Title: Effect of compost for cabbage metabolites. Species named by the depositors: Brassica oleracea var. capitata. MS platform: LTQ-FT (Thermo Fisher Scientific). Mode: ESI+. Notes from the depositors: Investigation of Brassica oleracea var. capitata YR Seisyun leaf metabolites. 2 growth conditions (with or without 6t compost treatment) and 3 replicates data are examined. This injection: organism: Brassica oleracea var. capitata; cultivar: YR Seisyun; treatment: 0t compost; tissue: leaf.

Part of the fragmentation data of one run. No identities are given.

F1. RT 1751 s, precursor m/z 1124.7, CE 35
1065.7 (999), 1066.6 (941), 1106.7 (235), 1105.7 (225), 994.6 (65), 995.6 (54), 1038.7 (42), 1095.7 (40), 1037.7 (36), 1096.7 (32), 898.6 (19), 863.5 (18), 1061.7 (17), 899.6 (16)

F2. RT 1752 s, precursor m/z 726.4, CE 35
627.6 (999), 708.3 (633), 692.3 (461), 613.4 (447), 636.0 (327), 609.4 (296), 683.2 (253), 469.1 (244), 628.5 (231), 580.0 (225), 544.2 (211), 481.2 (159), 597.4 (140), 498.1 (139)

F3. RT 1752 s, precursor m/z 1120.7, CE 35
1093.6 (999), 1102.5 (659), 990.2 (526), 1084.0 (341), 1010.7 (334), 765.2 (324), 890.2 (318), 778.0 (246), 1103.6 (205), 814.5 (190), 1035.1 (188), 785.0 (188), 994.7 (179), 835.6 (168)

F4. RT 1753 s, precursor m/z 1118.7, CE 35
955.8 (999), 824.2 (582), 1069.1 (524), 809.2 (328), 395.1 (232), 1101.1 (221), 485.2 (182), 936.5 (180), 632.6 (139), 612.4 (119)

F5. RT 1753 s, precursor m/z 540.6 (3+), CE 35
387.0 (999), 736.4 (806), 522.9 (539), 508.7 (450), 679.8 (437), 376.2 (427), 449.4 (391), 282.2 (339), 644.1 (326), 187.2 (241), 328.8 (238), 462.4 (231), 659.0 (221), 189.1 (179)

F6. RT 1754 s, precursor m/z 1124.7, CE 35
1066.6 (999), 1065.6 (341), 1106.7 (232), 1105.9 (106), 995.5 (60), 994.5 (35), 1096.7 (34), 1038.7 (33), 1108.2 (20), 864.6 (20), 1095.7 (17), 1037.8 (15), 863.6 (15), 949.6 (14)

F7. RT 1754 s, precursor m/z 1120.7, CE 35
957.8 (999), 994.7 (604), 1084.5 (495), 987.3 (489), 964.7 (485), 879.6 (468), 851.6 (419), 976.2 (380), 790.3 (346), 796.6 (330), 797.5 (329), 1010.4 (308), 1103.4 (306), 666.3 (278)

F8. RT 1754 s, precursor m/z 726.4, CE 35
609.4 (999), 709.6 (824), 681.6 (745), 613.5 (625), 707.7 (549), 627.9 (534), 608.4 (511), 570.3 (446), 564.5 (344), 646.1 (332), 610.2 (326), 507.5 (307), 648.6 (289), 690.5 (281)

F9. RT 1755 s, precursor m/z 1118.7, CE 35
724.3 (999), 740.3 (923), 943.1 (842), 1028.1 (794), 907.0 (734), 971.2 (552), 1058.3 (393), 794.3 (335), 666.2 (189)

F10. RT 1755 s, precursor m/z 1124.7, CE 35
1066.7 (999), 1065.7 (732), 1106.6 (265), 1105.7 (176), 995.6 (57), 994.6 (47), 1038.6 (45), 1096.7 (33), 1037.6 (32), 863.5 (28), 1095.7 (25), 864.6 (21), 1062.9 (21), 899.7 (13)

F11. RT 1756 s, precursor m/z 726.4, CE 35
611.5 (999), 563.9 (963), 627.4 (879), 575.9 (720), 469.5 (590), 655.3 (579), 630.9 (569), 408.5 (540), 567.5 (498), 609.5 (465), 613.7 (464), 532.1 (406), 399.1 (398), 389.5 (387)

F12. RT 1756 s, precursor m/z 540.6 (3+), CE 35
737.7 (999), 522.2 (684), 309.8 (652), 476.3 (627), 505.5 (602), 490.3 (430), 523.2 (420), 327.5 (343), 443.9 (338), 512.5 (325), 480.0 (264), 516.1 (240), 423.6 (225), 471.5 (220)

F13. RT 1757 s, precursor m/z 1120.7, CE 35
890.1 (999), 1093.5 (585), 798.5 (482), 630.7 (405), 754.7 (398), 879.5 (369), 777.9 (365), 990.0 (302), 1010.6 (298), 894.3 (283), 784.8 (273), 1007.3 (268), 1062.6 (262), 1056.5 (241)

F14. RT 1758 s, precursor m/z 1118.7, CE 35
946.8 (999), 956.4 (652), 989.8 (567), 646.6 (455), 777.5 (449), 1070.0 (443), 1101.1 (377), 794.3 (233), 955.2 (202)

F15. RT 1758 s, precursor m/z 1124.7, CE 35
1066.7 (999), 1065.7 (765), 1106.8 (220), 1105.8 (205), 995.7 (71), 994.6 (56), 1038.6 (47), 1096.8 (39), 1095.8 (35), 1037.7 (27), 864.5 (22), 863.7 (18), 1062.7 (17), 1067.6 (13)

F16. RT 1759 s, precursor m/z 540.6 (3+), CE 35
522.5 (999), 440.4 (526), 745.6 (392), 484.9 (344), 274.1 (294), 530.5 (277), 496.6 (209), 441.0 (195), 275.4 (113), 194.5 (110), 235.9 (110), 525.1 (109), 736.3 (103), 360.3 (88)

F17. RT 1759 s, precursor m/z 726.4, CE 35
609.2 (999), 707.4 (726), 627.4 (722), 564.4 (592), 541.5 (415), 419.9 (367), 709.1 (283), 498.2 (262), 366.1 (261), 651.8 (251), 613.5 (244), 609.9 (241), 628.6 (200), 708.1 (187)

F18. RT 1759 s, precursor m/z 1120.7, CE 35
1093.8 (999), 990.1 (854), 911.1 (488), 1007.6 (468), 879.9 (456), 948.5 (445), 778.1 (360), 488.4 (317), 838.2 (287), 1016.6 (276), 534.3 (266), 764.1 (255), 779.1 (242), 1083.9 (238)

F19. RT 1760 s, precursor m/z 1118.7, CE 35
794.2 (999), 980.7 (585), 433.2 (572), 986.6 (475), 827.2 (472), 776.4 (239), 954.0 (229)

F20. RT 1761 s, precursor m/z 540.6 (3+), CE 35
736.5 (999), 523.3 (838), 635.9 (662), 467.0 (563), 425.2 (458), 434.9 (458), 452.1 (394), 348.1 (393), 303.1 (323), 367.5 (315), 419.3 (296), 327.1 (290), 280.2 (253), 309.1 (251)

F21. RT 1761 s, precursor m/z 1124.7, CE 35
1065.7 (999), 1066.7 (931), 1105.6 (241), 1106.7 (223), 995.6 (72), 994.7 (67), 1037.7 (40), 1096.6 (34), 1038.7 (33), 1095.6 (32), 863.5 (26), 898.6 (19), 864.5 (19), 899.6 (15)

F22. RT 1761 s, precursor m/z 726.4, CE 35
628.1 (999), 492.3 (923), 600.0 (621), 612.7 (597), 646.8 (594), 627.3 (587), 622.9 (547), 268.2 (538), 707.2 (525), 609.0 (467), 458.4 (449), 543.4 (439), 680.1 (417), 609.6 (411)

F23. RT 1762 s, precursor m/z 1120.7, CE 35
943.4 (999), 964.6 (530), 977.0 (513), 1007.8 (450), 1062.6 (376), 863.6 (350), 991.3 (303), 1101.1 (220), 565.3 (218), 912.6 (207), 915.0 (167), 1076.7 (164), 836.6 (125), 746.2 (123)

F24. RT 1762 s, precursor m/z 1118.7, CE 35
843.6 (999), 1091.9 (298), 666.4 (292), 1100.2 (278), 548.1 (237), 891.8 (191), 795.0 (169), 835.7 (156), 954.3 (112), 1109.3 (76)

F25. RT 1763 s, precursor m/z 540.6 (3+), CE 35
522.4 (999), 450.8 (378), 427.1 (338), 524.2 (309), 441.4 (271), 466.4 (261), 523.2 (240), 437.5 (229), 525.8 (181), 514.4 (171), 233.3 (164), 481.7 (122), 318.0 (122), 310.0 (101)

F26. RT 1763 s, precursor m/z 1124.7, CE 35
1066.6 (999), 1065.7 (682), 1106.7 (261), 1105.6 (142), 995.7 (80), 994.6 (43), 1038.7 (39), 1096.8 (30), 1037.6 (24), 1095.7 (23), 1062.7 (18), 864.7 (16), 863.7 (16), 949.7 (13)

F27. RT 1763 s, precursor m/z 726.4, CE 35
609.2 (999), 715.9 (818), 655.1 (547), 708.2 (537), 707.4 (504), 627.4 (358), 679.7 (348), 531.2 (298), 690.4 (236), 613.4 (203), 687.3 (199), 703.3 (184), 676.8 (170), 435.7 (169)

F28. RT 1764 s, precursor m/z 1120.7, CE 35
1093.6 (999), 1010.6 (755), 691.6 (654), 878.7 (640), 990.0 (533), 778.2 (515), 808.6 (443), 977.5 (293), 782.0 (282), 651.5 (255), 1084.9 (249), 522.9 (242), 765.9 (237), 1062.7 (235)

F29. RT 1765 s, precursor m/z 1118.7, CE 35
1069.6 (999), 956.3 (814), 516.8 (706), 1043.3 (304)

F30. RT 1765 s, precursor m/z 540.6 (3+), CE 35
496.6 (999), 442.3 (566), 524.0 (552), 652.3 (450), 278.4 (434), 476.9 (368), 347.1 (359), 378.1 (272), 396.4 (264), 456.7 (250), 692.7 (238), 626.4 (208), 494.9 (180), 406.4 (176)

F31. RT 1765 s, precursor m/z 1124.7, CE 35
1066.6 (999), 1065.6 (798), 1106.6 (275), 1105.7 (180), 994.6 (68), 995.7 (67), 1096.7 (39), 1038.7 (38), 1095.6 (35), 1037.7 (32), 864.4 (28), 863.5 (24), 1062.6 (16), 948.7 (14)

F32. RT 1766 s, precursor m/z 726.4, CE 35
609.3 (999), 707.8 (899), 490.6 (650), 627.5 (644), 578.2 (442), 709.4 (353), 608.4 (339), 489.3 (315), 445.5 (283), 308.9 (279), 660.8 (250), 514.3 (250), 649.6 (230), 394.3 (225)

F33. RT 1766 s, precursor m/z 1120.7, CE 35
1062.3 (999), 1093.8 (968), 1010.9 (832), 661.5 (579), 878.1 (547), 889.8 (521), 881.5 (416), 765.5 (404), 1007.4 (402), 932.8 (395), 989.6 (390), 409.4 (346), 990.3 (329), 844.9 (328)

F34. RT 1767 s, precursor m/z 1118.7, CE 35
739.4 (999), 1074.9 (911), 956.6 (735), 663.1 (520), 758.2 (472), 938.4 (422), 779.8 (328), 722.1 (327), 1057.0 (294), 715.2 (189), 995.5 (177), 811.2 (125)

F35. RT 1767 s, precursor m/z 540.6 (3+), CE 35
522.0 (999), 736.6 (983), 497.5 (758), 440.4 (597), 493.3 (359), 374.2 (344), 412.2 (335), 500.3 (322), 377.8 (320), 523.1 (179), 513.3 (170), 451.2 (159), 299.8 (156), 496.6 (156)

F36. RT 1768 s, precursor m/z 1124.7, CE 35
1065.7 (999), 1066.7 (985), 1105.7 (239), 1106.6 (238), 995.7 (89), 994.6 (83), 1095.7 (42), 1038.7 (42), 1096.6 (33), 1037.7 (29), 863.5 (23), 898.5 (21), 864.6 (20), 899.5 (19)

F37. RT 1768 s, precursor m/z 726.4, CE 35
708.0 (999), 609.3 (639), 268.2 (338), 627.3 (287), 614.4 (235), 453.6 (202), 708.7 (185), 548.3 (169), 628.4 (155), 613.2 (142), 656.4 (127), 687.8 (126), 691.1 (125), 527.1 (110)

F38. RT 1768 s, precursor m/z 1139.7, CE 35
1081.6 (999), 1121.6 (396), 1111.7 (39), 1053.6 (38), 1010.6 (25), 1082.4 (22), 879.3 (16), 914.5 (14)

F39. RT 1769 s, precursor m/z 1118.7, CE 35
794.6 (999), 1060.3 (971), 823.0 (957), 780.9 (628), 1100.6 (621), 908.3 (556), 795.3 (309), 956.3 (209)

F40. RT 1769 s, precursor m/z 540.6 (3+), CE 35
497.2 (999), 736.5 (701), 491.2 (700), 519.1 (603), 495.1 (586), 360.3 (575), 466.5 (531), 504.7 (346), 482.2 (318), 315.7 (279), 498.2 (269), 440.9 (253), 393.4 (246), 523.1 (239)

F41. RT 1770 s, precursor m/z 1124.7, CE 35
1065.7 (999), 1066.7 (856), 1105.7 (245), 1106.7 (220), 994.6 (72), 995.8 (58), 1037.7 (39), 1096.7 (33), 1095.6 (33), 1038.7 (32), 863.6 (25), 898.7 (17), 864.6 (16), 1061.8 (14)

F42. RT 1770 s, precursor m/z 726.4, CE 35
627.5 (999), 682.3 (553), 609.4 (531), 608.8 (368), 666.2 (312), 707.5 (288), 564.1 (221), 546.3 (214), 613.3 (203), 524.8 (192), 566.3 (182), 519.9 (181), 709.2 (155), 391.3 (144)

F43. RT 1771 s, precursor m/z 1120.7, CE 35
878.1 (999), 990.3 (959), 1093.5 (886), 879.2 (830), 656.5 (649), 1010.6 (522), 765.6 (431), 1060.6 (405), 743.1 (403), 778.2 (374), 889.8 (369), 534.1 (364), 994.7 (350), 1007.6 (320)

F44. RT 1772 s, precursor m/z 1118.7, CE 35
1100.2 (999), 725.5 (964), 596.4 (755), 990.6 (714), 1073.9 (701), 824.5 (611), 865.5 (542), 1068.9 (497), 668.1 (451), 775.9 (417), 909.0 (382), 489.5 (360), 638.2 (133)

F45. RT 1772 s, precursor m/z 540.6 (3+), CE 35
523.3 (999), 453.2 (733), 508.3 (703), 736.5 (630), 522.6 (565), 481.2 (384), 471.9 (324), 235.1 (253), 184.2 (249), 408.7 (238), 469.4 (218), 394.3 (202), 310.3 (143), 494.2 (122)

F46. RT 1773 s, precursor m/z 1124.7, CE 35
1065.7 (999), 1066.7 (920), 1105.7 (227), 1106.7 (212), 994.6 (82), 995.6 (66), 1038.7 (40), 1037.7 (34), 1095.7 (29), 1096.6 (29), 863.6 (26), 899.7 (18), 898.5 (18), 1062.8 (17)

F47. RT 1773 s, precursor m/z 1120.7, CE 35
1085.7 (999), 989.9 (685), 1093.4 (674), 863.7 (661), 994.4 (537), 877.9 (477), 895.4 (436), 1046.6 (409), 1010.5 (368), 835.6 (361), 948.6 (325), 653.9 (318), 996.3 (301), 335.3 (293)

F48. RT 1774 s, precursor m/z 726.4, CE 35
708.4 (999), 628.3 (994), 609.4 (730), 522.8 (569), 627.4 (534), 550.4 (482), 646.2 (439), 631.4 (391), 478.3 (367), 608.5 (337), 622.6 (310), 255.1 (310), 347.3 (303), 314.2 (301)

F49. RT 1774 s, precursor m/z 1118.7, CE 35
1073.3 (999), 1010.8 (684), 1100.5 (511), 794.0 (264), 772.4 (212), 1082.0 (179), 1074.5 (161), 1029.0 (155), 715.5 (149), 989.3 (106), 425.4 (67)

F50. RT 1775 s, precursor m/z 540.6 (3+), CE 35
276.9 (999), 513.0 (744), 404.7 (636), 275.2 (630), 332.3 (603), 409.3 (587), 736.9 (577), 288.3 (569), 481.4 (531), 341.0 (518), 310.1 (496), 295.3 (493), 485.3 (460), 522.4 (381)

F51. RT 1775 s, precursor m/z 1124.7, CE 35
1065.7 (999), 1066.7 (850), 1105.7 (239), 1106.7 (216), 994.6 (71), 995.6 (59), 1038.7 (37), 1095.6 (35), 1037.7 (34), 1096.8 (27), 863.5 (24), 899.5 (19), 864.6 (18), 898.5 (16)

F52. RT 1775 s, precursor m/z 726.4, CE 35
609.2 (999), 627.4 (665), 628.5 (506), 708.4 (431), 613.9 (369), 564.3 (212), 608.4 (205), 707.3 (198), 677.6 (183), 703.3 (182), 576.9 (167), 696.0 (160), 331.1 (139), 319.7 (129)

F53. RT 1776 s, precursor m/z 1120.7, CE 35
1093.8 (999), 990.0 (541), 899.7 (417), 878.3 (360), 778.0 (266), 986.3 (254), 1010.8 (224), 1102.4 (222), 875.3 (151), 1029.6 (149), 835.6 (135), 1076.3 (120), 808.3 (120), 733.6 (117)

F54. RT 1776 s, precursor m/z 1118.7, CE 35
1078.3 (999), 895.3 (172), 990.4 (136), 834.3 (136), 826.5 (133), 1080.7 (114), 1086.8 (102), 653.5 (72), 979.0 (43)

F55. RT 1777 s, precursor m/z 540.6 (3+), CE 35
736.5 (999), 525.6 (141), 491.5 (106), 482.1 (71), 509.7 (54), 1065.7 (52), 737.4 (50), 523.4 (42), 498.1 (40), 626.4 (38), 494.1 (35), 404.7 (32), 496.4 (30), 813.4 (24)

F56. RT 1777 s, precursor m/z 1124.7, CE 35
1065.7 (999), 1066.6 (864), 1105.7 (229), 1106.7 (221), 994.6 (71), 995.6 (64), 1038.8 (40), 1037.6 (39), 1095.7 (37), 863.6 (32), 1096.8 (29), 1062.7 (19), 898.6 (17), 1067.6 (15)

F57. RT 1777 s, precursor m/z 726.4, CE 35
627.7 (999), 499.1 (423), 609.3 (358), 671.6 (290), 628.6 (239), 524.2 (226), 467.0 (218), 610.5 (207), 612.3 (182), 708.3 (179), 706.2 (161), 238.0 (159), 563.4 (155), 640.8 (135)

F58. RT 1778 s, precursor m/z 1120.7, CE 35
1011.0 (999), 1093.8 (748), 1008.0 (671), 939.0 (581), 948.6 (563), 1026.1 (563), 989.5 (539), 879.6 (513), 570.5 (446), 1062.7 (442), 835.5 (396), 1019.0 (395), 663.4 (379), 678.1 (372)

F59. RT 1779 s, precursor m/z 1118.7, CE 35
1087.1 (999), 971.6 (972), 623.5 (667), 1082.0 (641), 1100.4 (467), 845.3 (377), 585.0 (250), 688.3 (159)

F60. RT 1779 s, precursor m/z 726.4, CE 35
609.3 (999), 613.4 (604), 534.1 (562), 627.6 (477), 604.8 (354), 707.3 (325), 506.5 (314), 556.2 (302), 563.4 (290), 608.3 (272), 636.3 (261), 672.4 (237), 489.3 (233), 455.3 (218)

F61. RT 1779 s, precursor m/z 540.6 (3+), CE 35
523.2 (999), 481.0 (955), 464.1 (726), 508.4 (696), 494.4 (633), 578.2 (625), 374.6 (557), 379.1 (545), 449.7 (535), 372.4 (522), 758.2 (522), 482.5 (520), 378.1 (485), 485.5 (471)

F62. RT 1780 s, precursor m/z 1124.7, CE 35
1066.6 (999), 1065.7 (679), 1106.7 (260), 1105.7 (176), 995.6 (67), 994.5 (52), 1038.6 (41), 1096.7 (33), 1095.7 (27), 1037.6 (25), 864.5 (18), 1062.7 (17), 899.7 (17), 949.6 (16)

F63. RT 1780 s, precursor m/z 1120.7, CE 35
1007.4 (999), 990.1 (934), 1093.3 (566), 879.7 (450), 765.5 (445), 948.5 (257), 758.0 (209), 958.6 (206), 820.0 (204), 994.9 (185), 1006.0 (161), 798.4 (150), 950.5 (145), 471.4 (137)

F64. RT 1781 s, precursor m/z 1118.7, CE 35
920.0 (999), 810.5 (991), 915.6 (978), 746.3 (436), 666.2 (353)

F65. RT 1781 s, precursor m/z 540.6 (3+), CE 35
522.3 (999), 449.1 (616), 309.5 (546), 443.1 (464), 518.9 (415), 526.2 (400), 316.3 (390), 566.2 (363), 220.3 (323), 361.0 (322), 497.0 (315), 269.1 (310), 307.4 (304), 419.6 (277)

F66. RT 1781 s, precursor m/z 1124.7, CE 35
1065.7 (999), 1066.6 (857), 1105.7 (244), 1106.6 (215), 994.6 (80), 995.6 (56), 1095.7 (35), 1096.8 (32), 863.6 (31), 1038.7 (31), 1037.7 (29), 898.6 (21), 1061.7 (16), 864.6 (14)

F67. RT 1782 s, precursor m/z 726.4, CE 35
628.4 (999), 627.4 (909), 384.4 (697), 626.3 (665), 698.3 (532), 707.1 (505), 686.2 (461), 613.5 (432), 611.0 (425), 614.3 (367), 546.9 (360), 515.2 (349), 523.4 (330), 383.2 (299)

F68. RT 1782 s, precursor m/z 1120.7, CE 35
1093.7 (999), 990.1 (679), 964.5 (661), 1007.7 (496), 877.8 (201), 778.1 (161), 810.9 (148), 738.5 (147), 876.6 (129), 691.7 (128), 784.3 (121), 889.8 (114), 981.6 (113), 1045.8 (107)

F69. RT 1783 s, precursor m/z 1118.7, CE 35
794.2 (999), 613.7 (422), 810.5 (331), 776.3 (234), 529.4 (219), 322.9 (206), 1070.1 (173), 892.2 (131), 956.3 (115), 1100.7 (91), 705.6 (86)

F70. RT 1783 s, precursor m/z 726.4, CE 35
627.5 (999), 664.3 (436), 384.2 (423), 628.6 (393), 690.5 (359), 694.1 (315), 608.3 (287), 366.3 (244), 707.5 (242), 595.5 (241), 333.2 (233), 671.6 (229), 708.3 (215), 419.1 (195)

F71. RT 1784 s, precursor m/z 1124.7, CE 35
1066.7 (999), 1065.7 (927), 1106.6 (262), 1105.7 (213), 995.7 (78), 994.6 (67), 1096.7 (46), 1038.6 (40), 1037.6 (32), 1095.7 (30), 863.5 (26), 864.6 (22), 899.6 (17), 1062.8 (17)

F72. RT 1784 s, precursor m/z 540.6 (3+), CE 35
736.4 (999), 509.6 (224), 497.7 (140), 491.2 (139), 466.8 (125), 368.3 (121), 327.3 (121), 496.3 (117), 377.4 (115), 511.7 (95), 493.0 (90), 505.2 (86), 456.5 (72), 523.0 (69)

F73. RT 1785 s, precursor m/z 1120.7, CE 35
1007.8 (999), 964.5 (859), 1093.6 (777), 879.6 (746), 881.5 (721), 990.0 (714), 680.4 (426), 1010.6 (373), 1048.6 (289), 1008.7 (248), 1080.0 (247), 779.2 (244), 651.8 (238), 765.6 (231)

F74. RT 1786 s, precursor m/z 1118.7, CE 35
1058.5 (999), 411.2 (930), 942.3 (520), 619.2 (380), 1020.5 (290), 501.4 (222)

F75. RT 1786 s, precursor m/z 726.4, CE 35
627.3 (999), 609.3 (674), 608.4 (547), 383.1 (447), 561.3 (431), 554.0 (405), 466.1 (390), 702.5 (295), 600.5 (288), 628.4 (271), 707.2 (239), 486.7 (212), 686.4 (187), 685.2 (182)

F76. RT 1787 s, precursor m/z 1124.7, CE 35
1065.7 (999), 1066.6 (821), 1105.7 (223), 1106.7 (212), 995.6 (66), 994.6 (64), 1037.7 (33), 1095.6 (33), 1038.6 (32), 1096.7 (31), 863.5 (22), 898.6 (18), 899.6 (15), 864.6 (13)

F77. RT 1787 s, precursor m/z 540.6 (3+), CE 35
736.3 (999), 422.5 (684), 367.4 (599), 497.9 (567), 297.4 (453), 285.1 (391), 306.1 (370), 293.0 (359), 743.8 (356), 327.5 (330), 408.5 (268), 449.9 (267), 505.9 (246), 448.4 (231)

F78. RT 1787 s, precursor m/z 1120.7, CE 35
990.0 (999), 1093.6 (843), 1007.5 (522), 973.6 (478), 882.3 (440), 964.7 (387), 457.4 (354), 671.5 (351), 879.6 (339), 878.1 (319), 1062.8 (319), 796.3 (313), 318.1 (291), 828.5 (280)

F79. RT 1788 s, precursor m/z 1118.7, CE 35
467.5 (999), 806.4 (764), 506.4 (548), 648.8 (314), 1008.6 (304), 1091.8 (154)

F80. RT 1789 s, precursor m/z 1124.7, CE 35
1066.6 (999), 1065.7 (925), 1106.7 (233), 1105.7 (208), 994.6 (70), 995.6 (60), 1038.6 (44), 1095.7 (38), 1096.7 (36), 1037.6 (34), 863.6 (24), 899.6 (19), 864.6 (17), 1062.7 (16)

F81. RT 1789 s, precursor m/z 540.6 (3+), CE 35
674.5 (999), 379.3 (984), 485.5 (919), 495.2 (914), 523.5 (843), 725.5 (768), 224.3 (736), 527.0 (654), 292.3 (637), 327.4 (600), 472.0 (523), 471.0 (499), 521.4 (456), 297.4 (423)

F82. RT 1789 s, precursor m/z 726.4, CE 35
627.5 (999), 609.0 (833), 628.6 (612), 680.1 (600), 608.2 (584), 703.6 (491), 564.7 (478), 690.2 (450), 487.5 (410), 518.2 (379), 523.3 (372), 651.9 (360), 616.4 (360), 546.3 (339)

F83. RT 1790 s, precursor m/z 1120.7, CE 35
1093.8 (999), 1067.5 (731), 990.2 (592), 890.2 (350), 778.2 (289), 1010.6 (261), 836.6 (237), 811.4 (228), 841.9 (198), 761.4 (187), 824.3 (184), 765.7 (178), 963.9 (159), 964.6 (152)

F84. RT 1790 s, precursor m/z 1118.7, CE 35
1085.9 (999), 955.7 (779), 748.5 (609), 741.8 (520), 1044.5 (493), 1082.4 (434), 814.5 (233), 1063.4 (225), 776.5 (191), 1046.3 (183), 650.7 (141), 342.5 (132), 832.4 (107), 1059.1 (90)

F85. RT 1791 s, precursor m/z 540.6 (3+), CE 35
525.5 (999), 968.8 (795), 736.2 (775), 308.8 (627), 347.2 (537), 447.1 (473), 475.3 (404), 360.2 (388), 697.3 (372), 1167.7 (323), 996.6 (300), 626.2 (282), 513.2 (233), 471.1 (228)

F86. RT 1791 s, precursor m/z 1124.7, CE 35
1065.6 (999), 1066.7 (885), 1105.7 (239), 1106.7 (230), 994.6 (76), 995.6 (62), 1038.7 (35), 1037.6 (33), 1095.6 (32), 1096.6 (32), 863.6 (26), 864.5 (22), 1062.8 (19), 898.6 (18)

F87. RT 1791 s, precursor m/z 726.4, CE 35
627.5 (999), 608.6 (789), 708.7 (718), 609.4 (610), 333.3 (602), 469.4 (585), 613.4 (519), 714.1 (490), 716.4 (472), 448.3 (367), 633.0 (334), 553.7 (331), 326.5 (297), 628.5 (265)

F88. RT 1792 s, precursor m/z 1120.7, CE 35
1007.6 (999), 1093.8 (734), 835.6 (719), 995.0 (620), 989.6 (551), 990.5 (412), 887.5 (398), 765.5 (330), 911.5 (318), 958.2 (296), 651.5 (287), 1084.1 (268), 1066.8 (266), 964.9 (237)

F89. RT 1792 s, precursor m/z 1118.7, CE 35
794.4 (999), 922.1 (873), 1043.4 (774), 404.0 (700), 1053.9 (688), 1051.8 (545), 956.4 (452), 1052.9 (349), 668.4 (306), 1074.5 (264), 655.3 (223)

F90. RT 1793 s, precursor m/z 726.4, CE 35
609.4 (999), 614.6 (592), 627.4 (273), 708.4 (253), 707.2 (185), 540.8 (165), 553.3 (148), 680.5 (133), 501.2 (113), 656.6 (108), 682.3 (97), 316.5 (96), 665.5 (91), 686.3 (91)

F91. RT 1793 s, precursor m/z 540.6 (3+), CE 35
491.2 (999), 422.0 (544), 522.6 (315), 412.2 (308), 307.6 (298), 736.4 (255), 531.3 (213), 439.4 (205), 524.2 (193), 472.2 (164), 493.4 (153), 327.3 (153), 407.4 (131), 513.8 (127)
